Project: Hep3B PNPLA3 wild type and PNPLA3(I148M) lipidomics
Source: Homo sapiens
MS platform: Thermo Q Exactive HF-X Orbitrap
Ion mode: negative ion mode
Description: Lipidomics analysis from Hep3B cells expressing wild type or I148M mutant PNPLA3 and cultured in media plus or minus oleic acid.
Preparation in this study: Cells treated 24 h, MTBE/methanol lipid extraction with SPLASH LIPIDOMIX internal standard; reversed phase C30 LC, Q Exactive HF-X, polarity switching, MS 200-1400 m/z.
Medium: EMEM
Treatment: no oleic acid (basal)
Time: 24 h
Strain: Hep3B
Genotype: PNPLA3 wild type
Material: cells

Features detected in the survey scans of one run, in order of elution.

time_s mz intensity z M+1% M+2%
794 772.5775 5.7e4 - - -
794 216.8794 4.6e4 - - -
795 830.6856 1.4e5 - - -
795 960.5510 1.4e5 1 69 -
795 834.6029 1.0e5 - - -
795 846.5488 8.1e4 - - -
796 872.4979 3.1e5 1 53 16
796 853.6451 2.3e5 1 67 -
796 900.5853 1.6e5 - - -
796 1502.1163 1.5e5 1 89 47
796 750.5421 1.4e5 1 57 -
796 826.5019 8.8e4 - - -
796 838.5982 8.7e4 - - -
796 1512.0955 8.5e4 - - -
796 941.5560 7.8e4 - - -
796 866.5827 7.2e4 - - -
796 788.5019 6.5e4 - - -
796 786.5288 6.2e4 - - -
796 207.6532 4.7e4 - - -
796 748.5070 4.3e4 - - -
796 329.2335 4.0e4 - - -
797 878.5146 2.8e5 1 60 -
797 1529.1348 2.4e5 1 53 -
797 1486.0835 1.9e5 1 88 40
797 742.8993 1.2e5 - - -
797 736.6811 8.7e4 - - -
797 486.9969 6.3e4 - - -
797 1596.1174 6.2e4 1 119 -
797 302.8318 5.7e4 - - -
797 633.5577 5.3e4 - - -
797 737.6715 5.2e4 - - -
797 812.5858 5.1e4 - - -
797 1532.0792 4.8e4 - - -
797 484.4456 4.7e4 - - -
797 243.1601 3.6e4 - - -
797 856.5291 1.6e5 1 56 -
797 868.6083 1.4e5 1 69 -
797 455.4107 6.7e4 - - -
797 924.5094 5.9e4 - - -
797 482.3360 5.1e4 - - -
797 1509.0732 4.9e4 - - -
798 801.5737 2.8e5 - - -
798 940.4852 1.0e5 - - -
798 715.6136 7.0e4 - - -
798 207.0884 6.5e4 - - -
798 944.5733 6.5e4 - - -
798 854.5441 5.0e4 - - -
798 827.5135 4.2e4 - - -
799 967.5702 1.0e5 1 48 -
799 946.5022 8.5e4 - - -
799 1097.8608 8.3e4 - - -
799 440.4193 7.9e4 - - -
799 1480.8896 7.1e4 1 106 -
799 1028.5371 6.7e4 - - -
799 822.5660 4.3e4 - - -
799 1598.1289 3.7e4 - - -
800 1034.5547 8.6e4 - - -
800 841.6261 5.1e4 - - -
800 1146.7542 4.8e4 - - -
801 915.5986 2.8e5 1 55 -
801 901.5853 8.9e4 - - -
801 294.9823 4.0e4 - - -
802 666.5105 7.7e4 - - -
803 957.5697 3.4e5 1 46 15
803 800.5606 1.1e5 - - -
803 214.4825 8.6e4 - - -
803 778.6391 8.0e4 - - -
803 220.8772 6.8e4 - - -
803 622.5418 6.5e4 - - -
803 397.3688 5.5e4 - - -
803 250.1448 4.0e4 - - -
803 738.5104 3.5e4 - - -
803 224.8802 3.5e4 - - -
804 1025.5583 1.0e5 1 72 -
804 859.5849 9.5e4 - - -
804 1019.5387 7.5e4 - - -
804 903.5982 5.6e4 - - -
804 1087.5248 4.6e4 - - -
804 862.5987 1.9e5 1 47 -
804 799.6106 1.3e5 - - -
804 816.6347 4.7e4 - - -
804 1345.7957 4.5e4 1 87 -
804 690.5296 4.1e4 - - -
804 204.9401 3.9e4 - - -
805 842.5924 2.7e5 1 71 -
805 842.5344 1.4e5 1 56 25
805 873.6705 8.5e4 1 49 -
805 822.5280 8.0e4 1 52 -
805 657.4757 4.9e4 - - -
805 271.0162 4.8e4 - - -
805 242.9946 4.4e4 - - -
805 319.1159 3.6e4 - - -
805 221.8787 3.5e4 - - -
806 877.5817 1.1e5 - - -
806 914.5525 6.3e4 - - -
806 910.5196 3.9e4 - - -
806 932.6395 3.7e4 - - -
807 750.5295 8.9e4 - - -
807 1383.8358 7.3e4 1 64 -
808 1150.7485 2.1e5 1 80 33
808 486.9970 5.8e4 - - -
808 1102.5413 3.8e4 - - -
809 212.9789 3.3e5 - - -
810 629.4812 5.1e4 - - -
810 1421.8134 4.6e4 1 108 -
810 893.6111 4.4e4 - - -
810 697.4700 4.3e4 - - -
811 848.5438 8.7e4 1 42 -
811 1166.7435 8.3e4 1 79 -
811 214.4812 5.6e4 - - -
812 1030.7053 2.8e5 1 61 24
813 904.6205 3.3e5 1 50 80
813 704.5243 1.8e5 1 48 -
813 751.5337 4.2e4 - - -
814 860.5597 8.9e4 - - -
814 224.9990 3.5e4 - - -
815 888.5836 7.9e4 - - -
815 723.4919 4.5e4 - - -
816 948.5504 5.6e4 - - -
816 932.5716 4.0e4 - - -
816 551.5418 3.5e4 - - -
817 1066.6728 2.9e5 1 61 30
817 1251.7942 1.9e5 1 65 28
817 655.4971 6.2e4 - - -
817 863.5627 4.6e4 - - -
818 824.5430 2.0e5 1 45 -
818 610.5418 6.4e4 - - -
818 922.5150 4.9e4 - - -
818 885.6331 4.4e4 - - -
818 581.1386 3.8e4 - - -
818 764.5220 3.5e4 - - -
819 841.6470 2.7e5 1 58 -
819 860.5420 2.6e5 1 64 -
819 568.5314 2.5e5 1 48 -
819 912.5962 1.9e5 1 56 -
819 925.5995 1.5e5 - - -
819 954.5689 1.0e5 - - -
819 874.6105 9.6e4 1 61 -
819 950.6099 9.1e4 1 47 -
819 892.5322 5.3e4 - - -
819 636.5193 5.3e4 - - -
819 288.9366 4.5e4 - - -
819 674.5140 4.5e4 - - -
819 1604.1777 3.8e4 1 102 103
819 948.5965 3.8e4 - - -
819 1516.1317 3.6e4 - - -
820 881.6122 2.9e5 - - -
820 214.4779 1.0e5 - - -
820 941.6134 9.6e4 - - -
820 966.5017 8.2e4 1 53 -
820 928.5327 7.1e4 - - -
820 1542.1475 7.0e4 - - -
820 1580.1648 6.2e4 - - -
820 681.5124 4.8e4 - - -
820 993.5852 4.7e4 - - -
820 229.1444 4.2e4 - - -
820 1016.5360 3.9e4 - - -
820 285.9088 3.9e4 - - -
820 980.5836 3.8e4 - - -
821 904.5314 2.4e5 1 53 22
821 972.5190 8.1e4 - - -
821 523.5099 6.1e4 - - -
821 768.9397 5.6e4 - - -
821 784.5872 5.4e4 - - -
822 924.5954 2.9e5 - - -
822 798.5280 2.9e5 1 49 13
822 898.5147 1.5e5 1 52 -
822 862.5588 9.4e4 - - -
822 866.5168 9.2e4 1 40 -
822 926.6033 8.8e4 - - -
822 768.1532 6.0e4 - - -
822 1568.1614 5.0e4 1 66 -
822 1034.4889 4.7e4 - - -
822 1562.1158 4.5e4 1 108 -
822 949.5547 4.4e4 - - -
823 796.5810 2.2e5 - - -
823 894.6243 8.6e4 1 64 -
823 1543.1514 8.1e4 - - -
823 1538.1202 7.8e4 1 84 -
823 852.5173 7.2e4 1 43 -
823 860.4976 5.8e4 - - -
823 1040.5060 4.9e4 - - -
823 510.4971 4.7e4 - - -
823 688.9589 3.6e4 - - -
823 1060.5711 3.5e4 - - -
823 973.5226 5.1e4 - - -
823 1004.6900 4.1e4 - - -
823 645.1506 3.8e4 - - -
824 955.5704 5.7e4 - - -
824 879.5989 4.5e4 - - -
825 807.5745 3.1e5 1 27 -
825 986.5655 3.8e4 - - -
827 821.6004 2.5e5 - - -
828 903.5985 2.6e5 1 51 18
829 1261.8145 1.7e5 1 67 30
829 242.9946 3.9e4 - - -
830 838.5981 1.7e5 - - -
830 1367.8412 1.5e5 1 79 36
830 992.5833 7.3e4 - - -
830 1133.7046 6.4e4 1 60 -
830 1040.6557 6.0e4 1 66 -
830 876.5778 4.8e4 - - -
830 312.1722 4.0e4 - - -
830 1022.5530 3.8e4 - - -
830 1180.7574 1.9e5 1 72 25
830 793.5807 1.8e5 - - -
830 864.6138 1.5e5 - - -
830 818.5362 9.5e4 1 67 -
830 891.6806 9.1e4 1 63 -
830 822.6009 8.1e4 - - -
830 886.5205 5.7e4 1 47 -
831 803.5649 2.1e5 - - -
831 843.6483 4.9e4 - - -
831 204.9400 4.8e4 - - -
831 954.5099 4.3e4 - - -
831 667.5143 3.9e4 - - -
831 910.5138 3.7e4 - - -
831 462.3229 3.5e4 - - -
832 1014.7116 1.1e5 1 71 -
832 1399.8702 5.6e4 1 70 -
832 916.5314 5.2e4 1 52 -
833 594.5474 1.2e5 1 34 -
833 839.6032 8.8e4 - - -
833 865.6185 7.2e4 - - -
833 962.6795 4.3e4 - - -
834 848.5430 1.6e5 1 50 -
834 1176.7637 8.7e4 - - -
834 662.5348 4.9e4 - - -
834 1438.8784 3.9e4 1 93 -
834 202.9393 3.6e4 - - -
835 868.6075 2.1e5 1 54 -
835 1218.7340 5.0e4 1 99 -
835 1247.3095 4.3e4 1 113 -
836 764.5819 3.1e5 1 50 -
836 564.5362 2.5e5 1 38 9
836 600.5132 2.2e5 1 44 33
836 627.5323 1.3e5 1 45 -
836 724.5213 8.0e4 1 63 -
836 704.5471 5.4e4 - - -
836 1316.2966 4.4e4 1 73 59
837 866.5895 1.8e5 1 51 -
837 888.6786 7.0e4 1 36 -
837 636.5581 6.6e4 1 36 -
837 378.9186 6.0e4 - - -
837 703.5490 4.4e4 - - -
838 1277.8100 1.3e5 1 104 37
838 316.9479 8.1e4 - - -
838 446.9058 3.9e4 - - -
839 264.9345 5.6e4 - - -
840 1212.7847 4.2e4 1 78 -
841 228.9056 2.3e5 - - -
841 1050.6774 1.7e5 1 63 25
841 299.9192 1.5e5 - - -
841 232.9864 8.2e4 - - -
841 1341.8254 5.9e4 1 98 33
841 650.5175 4.8e4 - - -
843 329.0328 1.7e5 - - -
843 384.9355 1.2e5 - - -
843 310.9312 9.8e4 - - -
843 1497.9047 4.7e4 1 66 -
843 314.1124 4.0e4 - - -
843 234.9293 3.9e4 - - -
843 250.9647 3.7e4 - - -
843 271.0161 2.0e5 - - -
843 212.9106 1.4e5 - - -
843 300.0966 1.0e5 - - -
843 822.6479 4.4e4 - - -
844 868.6533 2.1e5 1 56 14
844 929.6134 7.0e4 - - -
844 1160.7233 5.5e4 1 44 -
844 216.8793 4.8e4 - - -
844 275.0765 4.0e4 - - -
845 862.6087 2.0e5 1 56 -
845 657.4751 6.1e4 - - -
845 221.8786 3.7e4 - - -
845 224.9989 3.5e4 - - -
846 249.9637 2.0e5 - - -
846 904.6199 1.3e5 1 57 -
846 988.6950 9.0e4 1 56 36
846 212.9646 4.1e4 - - -
847 930.5469 1.6e5 1 57 14
847 1159.7203 9.8e4 - - -
847 792.6074 7.7e4 - - -
847 719.5867 6.5e4 1 49 -
847 219.8784 5.3e4 - - -
847 825.6346 5.1e4 - - -
847 908.5603 5.1e4 - - -
847 1066.5219 3.6e4 - - -
848 685.5900 1.7e5 1 41 -
848 753.5775 1.5e5 1 55 -
848 998.5335 9.9e4 1 40 -
848 924.5299 8.1e4 1 54 -
848 950.6109 6.1e4 - - -
848 992.5176 5.8e4 1 38 -
848 1291.8260 4.5e4 - - -
848 498.1534 4.1e4 - - -
848 288.1400 3.5e4 - - -
849 730.5661 1.6e5 1 49 -
849 735.5828 1.3e5 - - -
849 860.5905 1.1e5 - - -
849 752.5613 8.6e4 - - -
849 726.5462 6.6e4 1 44 -
849 1066.6734 5.6e4 1 91 -
849 918.6151 5.3e4 - - -
849 817.6171 5.1e4 - - -
849 878.5310 3.8e4 - - -
850 891.5971 3.1e5 1 60 26
850 662.5739 2.5e5 1 40 15
850 870.6229 1.8e5 - - -
850 762.6013 1.5e5 1 52 -
850 912.5792 5.3e4 - - -
850 230.9314 4.9e4 - - -
850 885.6314 4.7e4 - - -
850 294.9518 4.4e4 - - -
850 748.6181 4.3e4 - - -
850 230.9860 4.2e4 - - -
850 211.0972 4.1e4 - - -
850 245.9835 3.5e4 - - -
851 202.9285 7.8e4 - - -
851 220.8773 6.3e4 - - -
851 772.5671 6.2e4 - - -
851 913.5803 5.8e4 - - -
851 737.5810 5.7e4 - - -
851 665.6215 4.5e4 - - -
851 539.5052 3.7e4 - - -
852 1095.8533 2.1e5 1 77 37
852 859.5838 1.9e5 - - -
852 1465.8386 1.6e5 1 78 45
852 972.5192 1.3e5 1 41 -
852 932.6395 1.3e5 1 64 -
852 629.4436 6.8e4 - - -
852 852.5174 6.6e4 1 60 -
852 1034.4882 6.4e4 1 73 -
852 774.8026 5.7e4 - - -
852 528.4700 5.6e4 - - -
852 1040.5053 5.6e4 1 63 -
852 1539.1188 5.5e4 - - -
852 1075.8853 5.5e4 - - -
852 221.1545 5.1e4 - - -
852 762.3844 4.8e4 - - -
852 826.5163 4.5e4 - - -
852 685.5059 4.2e4 - - -
852 920.5056 4.0e4 - - -
852 959.5972 3.7e4 - - -
853 1024.6613 2.4e5 1 66 31
853 898.5147 1.7e5 1 58 -
853 777.6340 1.7e5 1 46 -
853 865.5809 1.5e5 - - -
853 811.5823 1.0e5 1 66 -
853 966.5000 9.0e4 1 55 -
853 882.5452 7.2e4 1 77 -
853 829.5921 6.9e4 - - -
853 411.3846 6.3e4 - - -
853 537.5255 5.5e4 - - -
853 861.5925 5.2e4 - - -
853 950.5247 4.8e4 - - -
853 645.4499 4.2e4 - - -
853 856.5591 3.9e4 - - -
853 315.2541 3.6e4 - - -
853 1164.7633 2.8e5 1 60 24
853 1351.8456 1.8e5 1 58 29
853 462.3227 3.9e4 - - -
854 897.6324 2.3e5 1 56 14
854 769.6246 1.7e5 - - -
854 777.5495 9.2e4 - - -
854 359.0709 4.2e4 - - -
855 840.6139 2.0e5 1 58 23
855 407.1689 8.4e4 - - -
855 590.5517 8.2e4 - - -
855 750.5312 7.6e4 - - -
855 935.6581 6.6e4 - - -
855 626.5286 5.3e4 - - -
855 896.6410 5.2e4 - - -
855 313.2386 4.7e4 - - -
855 271.2281 4.6e4 - - -
855 595.3258 3.6e4 - - -
856 1196.7878 1.3e5 1 59 -
856 991.6592 7.5e4 1 50 -
857 871.6180 2.4e5 1 53 -
857 847.6071 1.1e5 - - -
857 866.6302 9.8e4 - - -
857 939.6052 5.1e4 - - -
857 1098.5393 4.3e4 - - -
858 826.6411 2.0e5 1 65 21
858 906.6232 1.5e5 - - -
858 832.1707 6.4e4 - - -
858 751.5328 3.7e4 - - -
858 648.4695 3.5e4 - - -
860 743.6067 1.5e5 - - -
860 934.6542 1.1e5 - - -
860 1036.5707 1.1e5 1 53 -
860 1367.8399 1.1e5 1 64 -
860 1591.2359 6.2e4 - - -
860 965.6433 2.2e5 1 71 -
860 888.5745 2.0e5 1 56 -
860 302.8276 4.4e4 - - -
861 823.5896 2.0e5 - - -
861 994.5979 9.1e4 - - -
861 824.5823 6.8e4 - - -
861 549.2978 4.4e4 - - -
